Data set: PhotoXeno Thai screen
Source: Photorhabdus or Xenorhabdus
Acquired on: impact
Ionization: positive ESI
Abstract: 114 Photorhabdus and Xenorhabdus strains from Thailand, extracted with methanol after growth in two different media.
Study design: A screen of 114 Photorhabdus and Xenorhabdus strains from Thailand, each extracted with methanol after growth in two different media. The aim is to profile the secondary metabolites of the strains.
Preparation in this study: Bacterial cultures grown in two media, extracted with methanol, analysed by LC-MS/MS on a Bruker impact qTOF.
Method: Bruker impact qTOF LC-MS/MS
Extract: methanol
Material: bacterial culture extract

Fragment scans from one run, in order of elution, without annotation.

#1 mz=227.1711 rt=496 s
113.963 22
125.070 25
129.102 36
150.950 34
168.950 25
169.076 54
181.097 81
206.084 41
207.089 79
225.102 100

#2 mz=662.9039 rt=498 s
129.101 35
187.108 38
196.133 29
326.244 60
329.181 100
330.184 29
356.219 61
370.234 63
455.288 66
469.303 35

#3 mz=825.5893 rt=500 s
185.165 5
196.133 17
213.160 13
326.244 100
327.247 19
439.328 54
440.331 14
552.412 23
553.414 7
665.494 8

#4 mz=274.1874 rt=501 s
105.068 57
129.101 28
132.009 24
136.921 24
144.081 52
166.997 25
185.072 24
191.086 33
194.989 34
197.129 100

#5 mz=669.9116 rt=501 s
159.092 14
187.108 15
253.155 12
326.244 100
327.248 15
329.182 20
370.234 23
439.327 50
469.303 14
552.410 15

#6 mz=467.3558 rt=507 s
100.111 100
129.102 62
130.085 45
147.113 54
210.148 39
221.095 22
224.165 34
298.273 25
340.261 33
467.356 27

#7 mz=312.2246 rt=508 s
123.114 21
129.101 28
136.974 38
153.053 27
191.107 20
209.116 100
212.235 16
237.113 40
254.252 17
271.086 22

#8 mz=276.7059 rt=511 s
150.129 32
185.165 12
191.084 11
192.093 21
196.133 12
197.129 11
203.084 16
205.100 13
220.088 100
235.109 10

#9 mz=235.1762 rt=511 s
102.088 14
105.069 100
122.099 11
130.108 18
139.985 14
142.041 11
177.067 11
191.155 14
195.911 13
220.086 19

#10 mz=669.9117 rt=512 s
187.108 46
326.244 25
329.182 85
342.238 36
356.218 31
370.233 100
442.266 27
469.301 98
470.305 25
582.385 28

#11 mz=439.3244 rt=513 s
100.111 19
114.090 32
142.086 20
185.164 35
196.132 55
213.158 34
220.168 34
276.709 62
326.243 100
439.326 39

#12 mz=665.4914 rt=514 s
129.102 60
187.107 84
214.144 25
253.154 45
329.182 100
342.239 29
356.218 30
370.234 89
442.265 27
469.301 45

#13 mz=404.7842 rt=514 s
100.111 68
144.065 62
185.163 46
227.175 100
235.182 41
257.163 82
280.906 48
326.244 94
340.259 72
404.787 71

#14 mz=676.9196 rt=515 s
187.108 35
267.170 59
285.181 38
329.182 73
356.254 25
370.234 27
384.249 100
442.266 23
483.317 75
596.400 20

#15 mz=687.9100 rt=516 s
187.107 72
267.170 48
285.181 46
326.243 54
340.259 50
384.250 90
385.252 27
453.343 46
483.318 72
687.912 100

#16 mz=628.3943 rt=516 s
232.129 100
267.170 62
285.183 39
298.175 23
345.213 36
356.256 28
370.234 39
384.250 94
483.317 60
559.343 26

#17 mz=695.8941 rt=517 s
267.170 7
326.243 73
340.259 55
384.250 9
453.343 52
467.358 9
580.441 17
691.898 12
692.400 9
695.896 100

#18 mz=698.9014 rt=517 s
326.244 100
327.247 20
340.259 69
453.343 68
454.345 18
580.442 22
695.896 42
696.400 29
696.898 15
698.905 41

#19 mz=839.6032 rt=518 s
196.133 20
213.159 13
326.244 100
327.248 15
340.259 8
439.328 51
440.332 11
552.412 18
553.415 7
679.513 8

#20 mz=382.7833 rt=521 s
129.103 6
130.065 100
131.068 12
136.974 6
276.710 9
321.129 11
326.244 9
330.132 9
364.130 65
365.136 8

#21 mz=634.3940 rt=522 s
129.100 19
253.156 26
258.145 80
342.238 36
356.220 20
370.233 100
371.232 31
469.301 72
582.386 14
585.359 15

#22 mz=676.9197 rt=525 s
129.101 21
187.107 31
253.155 19
329.182 55
342.238 36
370.233 100
371.236 21
442.266 20
483.318 63
596.401 19

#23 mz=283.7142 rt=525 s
129.101 10
191.084 8
192.093 34
193.098 7
203.085 17
204.093 7
205.101 26
220.088 100
221.093 17
235.112 12

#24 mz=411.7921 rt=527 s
119.084 30
185.164 26
196.133 20
257.163 30
294.709 54
326.244 42
351.251 22
351.756 20
400.316 24
411.795 100

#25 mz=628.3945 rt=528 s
129.101 43
232.130 66
253.154 26
271.166 21
298.176 20
342.240 34
345.214 29
370.233 100
483.319 49
521.829 20

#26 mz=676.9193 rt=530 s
187.107 33
253.155 20
329.182 61
342.239 39
370.234 100
371.237 21
442.266 26
483.317 67
484.319 20
596.401 18

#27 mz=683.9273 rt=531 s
187.108 38
201.123 44
267.170 50
329.181 37
342.239 39
343.197 67
370.233 97
384.250 100
456.283 32
483.317 100

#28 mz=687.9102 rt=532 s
187.107 33
201.123 27
267.170 68
285.180 34
329.182 51
343.197 35
370.234 37
384.249 100
483.317 36
497.333 38

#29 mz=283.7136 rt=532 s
115.054 10
129.101 12
191.085 51
192.093 100
193.095 24
202.077 20
203.086 30
204.090 15
205.100 14
220.089 100

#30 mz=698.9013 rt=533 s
187.108 75
267.171 94
285.182 50
384.250 95
497.333 46
694.919 100
695.422 87
695.912 64
696.410 68
698.904 60

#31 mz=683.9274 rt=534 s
187.107 33
267.170 56
285.181 38
329.182 58
356.254 27
384.249 100
385.252 21
442.266 19
497.333 58
610.417 18

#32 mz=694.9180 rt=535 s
187.108 39
201.123 18
267.170 64
285.180 43
343.197 24
356.255 29
384.249 100
385.251 22
497.333 47
694.920 69

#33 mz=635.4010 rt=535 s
232.130 77
267.171 75
268.173 21
285.181 34
298.174 23
345.212 33
370.230 19
384.251 100
483.318 31
497.333 66

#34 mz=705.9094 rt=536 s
267.172 7
340.260 5
384.250 9
497.332 5
701.921 4
702.904 92
703.406 72
703.907 30
704.406 11
705.913 100

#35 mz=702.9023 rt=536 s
201.124 5
267.170 8
285.180 6
316.167 3
340.260 5
384.248 9
497.335 3
680.893 4
698.903 6
702.905 100

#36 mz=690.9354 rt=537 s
187.108 30
196.133 36
201.123 46
267.170 100
285.180 45
343.197 37
356.253 27
384.249 95
385.253 21
497.334 26

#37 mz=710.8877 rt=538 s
159.092 59
187.109 50
196.133 35
267.170 39
384.248 39
437.192 38
706.416 79
706.911 100
707.413 28
710.892 68

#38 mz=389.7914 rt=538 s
114.091 45
129.101 76
130.063 50
136.973 100
142.086 46
149.023 86
154.985 29
220.168 34
227.169 25
326.245 40

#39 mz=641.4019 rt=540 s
129.102 23
214.144 20
253.152 18
258.145 67
342.238 34
370.234 100
371.233 37
483.318 48
484.318 22
585.365 14

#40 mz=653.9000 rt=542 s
119.085 87
135.080 64
235.179 50
309.098 46
326.244 35
333.252 100
333.755 45
356.221 41
389.795 82
390.296 45

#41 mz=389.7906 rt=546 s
132.102 90
142.086 41
149.023 44
196.133 26
220.168 47
276.708 100
326.244 44
333.251 34
333.751 27
370.293 40

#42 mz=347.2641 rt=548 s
100.111 100
107.049 93
114.090 52
227.173 47
306.149 64
326.245 81
328.660 60
330.659 44
337.661 64
338.663 70

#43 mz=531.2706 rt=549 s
119.085 87
122.082 30
128.070 70
146.078 24
154.160 24
170.082 100
188.094 41
317.223 30
320.675 48
329.679 32

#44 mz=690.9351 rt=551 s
201.123 33
267.170 51
285.181 37
343.197 58
356.255 24
384.250 100
385.253 20
456.281 19
497.333 53
610.415 17

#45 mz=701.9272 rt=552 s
143.119 30
196.133 36
201.123 97
267.171 99
268.176 26
285.183 48
356.251 34
384.249 100
497.333 28
701.925 49

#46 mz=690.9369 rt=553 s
201.124 34
267.171 50
285.181 30
343.198 47
356.254 24
384.248 100
385.252 17
456.282 20
497.333 59
610.419 19

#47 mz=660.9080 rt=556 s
129.102 29
186.149 20
214.144 39
253.155 55
271.165 25
342.239 49
370.234 100
371.237 26
469.303 56
554.343 18

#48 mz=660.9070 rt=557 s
129.101 30
214.144 24
253.155 40
271.166 21
329.182 16
342.238 39
370.234 100
371.236 21
469.302 63
554.344 23

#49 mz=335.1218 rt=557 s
105.070 63
129.103 61
130.085 89
134.957 61
154.950 60
179.963 100
185.165 93
186.168 69
197.975 64
257.195 60

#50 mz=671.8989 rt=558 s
129.102 29
214.143 35
326.244 61
342.241 28
356.214 25
370.234 45
439.328 27
469.302 38
565.334 36
671.900 100

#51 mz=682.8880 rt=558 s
253.155 3
326.244 7
340.261 3
439.329 3
665.858 3
679.885 78
680.385 52
680.887 23
681.384 7
682.892 100

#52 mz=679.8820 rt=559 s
129.101 9
159.091 15
196.133 7
253.152 6
326.243 16
350.101 6
648.867 10
649.365 6
657.872 6
679.883 100

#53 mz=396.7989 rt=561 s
142.086 59
196.134 41
220.169 48
276.709 100
277.209 45
326.243 87
340.256 35
340.761 65
350.173 64
351.177 41

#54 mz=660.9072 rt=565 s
129.101 30
186.149 18
214.143 28
253.155 32
342.238 50
370.234 100
371.237 22
469.302 59
470.304 21
554.342 29

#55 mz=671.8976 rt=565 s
129.101 34
186.149 21
214.144 29
253.154 31
326.244 46
342.239 23
370.234 75
469.301 50
565.335 32
671.900 100

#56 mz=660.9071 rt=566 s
129.102 32
214.144 26
253.155 34
342.239 39
356.219 22
370.234 100
371.236 24
469.302 71
470.305 21
554.343 32

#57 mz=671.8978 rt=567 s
129.102 37
214.144 38
253.154 26
326.244 72
342.238 40
356.218 33
370.234 88
439.329 33
469.301 72
671.898 100

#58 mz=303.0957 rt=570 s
105.068 29
129.101 43
134.954 29
191.085 64
192.092 81
193.098 100
204.089 64
206.105 27
220.088 69
221.092 93

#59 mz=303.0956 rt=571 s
191.084 35
192.092 88
193.097 51
203.081 31
204.089 22
205.098 27
220.088 79
221.091 100
222.095 23
236.116 22

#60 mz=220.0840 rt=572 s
115.053 3
165.070 11
166.073 2
189.070 16
190.077 14
191.085 100
192.092 32
193.096 4
202.077 1
220.088 2

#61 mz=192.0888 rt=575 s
115.053 8
152.062 6
163.086 5
164.108 4
165.070 36
166.074 6
188.061 3
189.070 74
190.077 46
192.092 100

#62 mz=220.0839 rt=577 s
115.054 2
165.070 10
189.070 13
190.077 11
191.086 100
192.092 32
193.096 5
202.078 1
203.084 2
220.088 3

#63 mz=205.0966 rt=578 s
127.053 34
128.060 28
142.041 10
155.060 60
165.070 20
178.076 22
189.070 24
190.077 53
202.078 69
203.085 100

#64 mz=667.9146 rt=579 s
129.101 27
214.144 31
253.154 36
271.166 22
342.238 44
370.234 100
371.236 19
483.317 60
561.351 32
561.852 17

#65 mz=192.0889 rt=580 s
108.079 25
124.112 15
135.092 15
150.091 22
163.087 60
164.106 100
165.070 43
189.071 69
190.076 41
192.092 66

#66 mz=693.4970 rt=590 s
187.107 11
196.131 8
197.995 8
214.144 7
364.246 11
437.193 11
689.900 94
690.402 100
690.900 37
691.403 16

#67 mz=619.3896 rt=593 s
186.149 32
196.134 20
214.144 38
253.153 20
267.169 20
342.235 42
370.234 100
371.237 23
483.319 65
619.397 27

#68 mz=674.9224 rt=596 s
196.133 22
267.171 98
285.181 45
326.245 34
356.255 33
384.250 100
385.252 21
483.319 32
497.333 24
568.359 23

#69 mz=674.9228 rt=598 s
214.143 17
267.171 91
285.180 45
356.254 32
384.249 100
385.253 23
497.334 36
568.359 23
568.859 18
674.926 19

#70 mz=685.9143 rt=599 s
143.117 24
214.144 41
267.171 92
285.181 62
356.254 30
384.249 100
497.335 35
579.350 36
676.911 25
685.917 96

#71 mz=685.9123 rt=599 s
196.134 21
214.144 24
267.169 79
285.181 41
356.255 23
384.250 66
497.334 28
579.346 26
579.847 20
685.917 100

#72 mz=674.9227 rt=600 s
143.117 14
214.143 15
267.170 69
285.181 47
326.243 13
356.254 28
384.249 100
385.251 21
497.333 36
568.359 26

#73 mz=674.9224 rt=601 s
143.117 15
214.143 18
267.170 80
285.180 47
356.254 29
384.250 100
385.253 13
497.333 42
568.357 22
674.924 13

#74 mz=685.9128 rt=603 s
143.117 30
186.149 24
196.133 42
214.143 27
267.170 100
285.181 40
356.254 24
384.249 69
579.350 26
685.915 29

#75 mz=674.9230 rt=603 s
143.117 12
196.132 14
214.143 17
267.170 70
285.181 45
356.255 31
384.249 100
385.252 21
497.333 48
568.360 24

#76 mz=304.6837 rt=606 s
105.069 42
223.131 37
236.134 37
246.157 55
253.169 54
257.199 39
274.187 100
295.679 36
296.700 41
297.205 41

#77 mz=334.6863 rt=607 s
129.101 30
130.086 21
147.112 24
185.164 24
253.130 48
258.139 22
295.683 100
304.688 82
305.190 34
313.695 40

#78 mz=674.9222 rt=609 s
129.101 31
214.145 31
253.154 33
267.171 50
326.243 53
342.238 41
370.234 100
384.249 53
483.319 51
630.363 50

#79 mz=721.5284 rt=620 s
265.175 4
306.240 2
366.261 81
367.265 18
368.268 4
378.261 100
378.319 2
379.265 24
380.268 3
441.296 6

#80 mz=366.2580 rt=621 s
154.084 3
171.112 2
185.166 2
186.080 2
188.059 2
196.090 2
253.177 21
254.181 4
257.199 2
366.261 100

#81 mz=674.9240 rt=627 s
143.117 13
214.144 13
267.170 72
285.181 41
349.142 14
356.254 28
384.249 100
385.253 16
497.333 36
568.359 16

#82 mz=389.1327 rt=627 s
115.053 32
136.974 41
149.021 64
187.039 32
220.083 41
259.070 55
261.056 33
277.056 100
288.078 59
389.134 98

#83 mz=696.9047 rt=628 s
384.249 3
675.397 1
686.417 1
692.926 2
693.899 39
694.402 26
694.483 1
694.903 16
695.402 5
696.908 100

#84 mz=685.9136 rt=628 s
143.117 23
267.170 99
268.174 18
285.181 53
356.254 29
384.250 100
385.249 21
497.333 45
579.348 29
685.915 74

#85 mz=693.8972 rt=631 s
267.168 12
285.178 7
356.275 6
365.134 25
366.138 8
384.247 7
458.760 6
497.334 5
588.410 10
693.899 100

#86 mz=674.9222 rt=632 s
267.170 63
285.181 35
326.243 32
356.253 31
384.249 100
385.253 20
497.333 40
568.357 16
568.859 16
588.412 15

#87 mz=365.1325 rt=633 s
95.084 4
105.032 7
115.053 5
163.077 4
191.086 6
203.086 3
219.080 10
230.994 4
243.100 11
365.136 100

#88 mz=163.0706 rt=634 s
105.032 100
107.085 14
109.940 11
117.068 14
120.081 26
124.086 11
128.963 11
140.047 12
144.080 30
148.932 11

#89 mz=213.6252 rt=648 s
98.059 100
114.091 35
138.125 28
154.073 46
155.074 15
183.149 32
191.084 13
192.065 12
192.093 13
211.145 26

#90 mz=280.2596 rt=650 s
95.084 27
149.021 20
191.085 57
192.093 100
202.077 20
203.085 37
205.101 22
220.088 97
221.092 19
238.253 30

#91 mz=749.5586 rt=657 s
267.193 1
279.193 3
380.277 68
381.280 13
382.283 2
392.277 100
393.280 21
394.283 3

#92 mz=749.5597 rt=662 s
175.034 49
303.176 13
320.254 21
380.276 48
392.278 100
392.316 22
393.289 33
455.143 18
455.311 39
604.537 15

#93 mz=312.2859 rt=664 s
96.982 22
101.997 20
113.963 26
136.974 71
154.985 22
158.932 22
175.033 100
188.993 22
266.250 22
309.240 22

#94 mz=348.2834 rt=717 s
95.084 14
99.080 8
109.100 8
110.082 8
129.100 10
136.971 11
151.146 10
163.136 9
210.184 12
348.288 100

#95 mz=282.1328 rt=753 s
192.093 16
207.091 18
214.100 19
215.107 20
220.089 16
222.115 64
223.121 13
229.124 19
231.120 23
252.126 100

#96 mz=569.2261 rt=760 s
158.963 3
175.033 4
184.887 2
200.036 2
200.977 2
226.955 4
235.181 2
304.106 2
418.820 2
569.229 100

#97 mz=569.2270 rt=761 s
101.059 2
145.047 1
175.035 7
176.067 1
191.017 1
226.950 2
352.932 2
427.306 2
448.219 1
569.230 100

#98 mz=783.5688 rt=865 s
301.141 4
393.297 100
394.300 21
395.303 3
413.266 56
414.269 13
415.272 2

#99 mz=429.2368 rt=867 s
158.964 100
175.033 13
226.950 53
301.141 14
317.140 11
393.298 15
425.360 20
426.409 15
427.242 23
427.290 12

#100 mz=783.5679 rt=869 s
175.034 1
281.172 1
301.141 4
393.297 100
394.301 20
395.302 3
413.266 51
414.269 13
415.272 2

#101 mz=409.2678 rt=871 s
135.001 26
171.005 34
175.034 24
189.014 55
189.036 6
301.141 100
302.141 12
319.147 6
343.127 5
406.300 6

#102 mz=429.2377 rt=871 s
158.963 100
164.986 55
179.001 92
180.984 14
180.997 16
194.996 29
197.011 14
226.951 55
247.066 22
427.247 35
